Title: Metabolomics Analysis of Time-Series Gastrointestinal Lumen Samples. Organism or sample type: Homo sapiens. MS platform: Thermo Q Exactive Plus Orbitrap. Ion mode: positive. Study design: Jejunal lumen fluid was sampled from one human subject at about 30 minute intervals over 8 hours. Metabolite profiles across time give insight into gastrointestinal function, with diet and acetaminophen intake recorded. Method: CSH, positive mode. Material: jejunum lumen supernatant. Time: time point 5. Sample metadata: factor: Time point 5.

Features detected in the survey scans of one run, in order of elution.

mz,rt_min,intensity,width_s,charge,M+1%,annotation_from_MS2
210.111,0.45,8.1e5,2,-,-,
235.181,0.46,9.2e5,3,-,-,
197.129,0.46,1.5e6,3,1,13,
517.333,0.47,1.4e7,2,1,29,
464.285,0.47,1.4e7,2,1,31,
482.295,0.47,5.4e6,2,1,30,
595.351,0.47,1.3e6,3,1,35,
522.288,0.48,1.4e6,2,-,-,
251.186,0.48,1.1e6,2,-,-,C12H27O5+
545.364,0.48,8.1e5,2,1,33,
310.202,0.48,8.1e5,2,-,-,
500.306,0.49,1.4e7,2,1,31,
180.103,0.49,2.7e6,2,1,11,
334.224,0.49,1.6e6,2,-,-,
371.155,0.49,8.4e5,2,-,-,
432.313,0.50,9.6e6,2,1,30,Glycoursodeoxycholic acid; C26H43NO5 [M+H-H2O]+
207.160,0.50,3.1e6,2,-,-,
451.327,0.50,1.6e6,2,-,-,
575.375,0.50,1.5e6,2,-,-,
289.250,0.50,1.4e6,1,-,-,
306.192,0.50,1.2e6,2,-,-,
495.381,0.50,1.0e6,1,-,-,
266.174,0.50,8.7e5,2,-,-,
214.081,0.50,7.9e5,10,-,-,
414.302,0.50,7.8e6,2,1,27,C26H40NO3+
226.181,0.50,5.3e6,2,1,14,
244.192,0.50,3.6e6,2,1,14,
915.634,0.50,1.1e6,1,1,61,
466.318,0.51,3.0e8,2,1,29,
483.344,0.51,8.9e7,2,1,28,C26H47N2O6+
448.307,0.51,8.2e7,2,1,27,C26H42NO5+
948.656,0.51,7.8e7,2,1,61,
430.297,0.51,6.6e7,2,1,31,C26H40NO4+
931.629,0.51,4.6e7,2,1,58,C52H87N2O12+
953.611,0.51,3.6e7,2,1,59,C52H86N2NaO12+
412.286,0.51,2.8e7,2,1,26,C26H38NO3+
511.376,0.51,1.0e7,3,1,32,
488.300,0.51,7.8e6,3,1,29,C26H43NNaO6+
510.356,0.51,3.2e6,2,1,23,
969.581,0.51,1.7e6,2,1,60,
337.254,0.51,1.3e6,2,-,-,
120.834,0.51,9.7e5,2,-,-,
524.371,0.51,9.5e5,2,-,-,
314.234,0.51,8.5e5,2,-,-,
214.101,0.51,8.3e5,19,-,-,
975.593,0.52,9.6e5,2,1,74,
358.260,0.53,1.7e6,2,-,-,
470.289,0.54,1.4e6,2,1,29,
493.365,0.54,1.2e6,1,1,29,
495.381,0.54,8.6e5,2,-,-,C28H51N2O5+
472.306,0.54,8.0e5,2,-,-,
364.234,0.54,7.7e5,2,-,-,
328.250,0.54,1.9e6,2,1,18,
212.021,0.55,8.2e5,2,-,-,
228.197,0.56,1.5e6,4,1,17,C13H26NO2+
466.300,0.56,9.1e5,1,-,-,C26H44NO4S+
368.281,0.58,1.3e6,2,1,23,
387.182,0.59,1.7e6,2,-,-,
404.208,0.59,1.5e6,2,1,22,
305.212,0.59,8.1e5,4,-,-,
141.001,0.60,4.1e6,7,-,-,
432.312,0.60,2.8e8,2,1,29,C26H42NO4+
414.302,0.60,2.1e8,2,1,29,C26H40NO3+
899.639,0.60,8.0e7,2,1,58,C52H87N2O10+
467.350,0.60,5.8e7,2,1,31,C26H47N2O5+
472.305,0.60,3.8e7,3,1,28,
494.361,0.60,8.3e6,2,1,26,
916.667,0.60,3.1e6,2,1,53,C52H90N3O10+
339.270,0.60,2.1e6,2,1,29,
488.280,0.60,2.0e6,2,1,42,
508.376,0.60,1.9e6,2,1,46,
1348.956,0.60,1.1e6,2,1,93,
918.612,0.60,1.1e6,2,2,76,
1143.272,0.60,7.6e5,2,2,108,
495.381,0.61,2.5e7,4,1,31,C28H51N2O5+
449.339,0.61,1.6e6,2,-,-,
192.139,0.61,1.1e6,2,-,-,
1371.939,0.61,8.5e5,2,-,-,
930.105,0.61,8.4e5,2,2,70,
551.444,0.61,7.5e5,4,1,40,
304.177,0.62,2.2e6,2,-,-,
342.265,0.62,2.2e6,3,-,-,CAR 12:1; C19H35NO4 [M+H]+
343.297,0.63,8.6e5,2,-,-,
450.323,0.64,3.2e8,2,1,29,C26H44NO5+
899.639,0.64,5.8e7,2,1,58,C52H87N2O10+
921.621,0.64,5.7e7,2,1,61,C52H86N2NaO10+
916.665,0.64,3.0e6,2,1,59,C52H90N3O10+
902.648,0.64,2.4e6,2,-,-,
937.588,0.64,1.8e6,2,1,41,
944.698,0.64,8.8e5,2,1,38,
158.154,0.64,1.3e7,2,1,13,
263.083,0.64,5.0e6,2,1,16,
484.365,0.64,1.2e6,2,1,42,C27H50NO6+
225.197,0.65,2.0e6,2,1,11,C13H24N2O [M+H]+
583.257,0.65,8.4e5,2,1,35,
141.001,0.66,3.6e6,2,1,8,
386.291,0.66,3.0e6,2,1,22,C21H40NO5+
368.281,0.68,1.1e6,3,1,27,
508.365,0.68,8.6e5,2,1,29,C29H50NO6+
130.160,0.69,1.3e6,2,-,-,C8H20N+
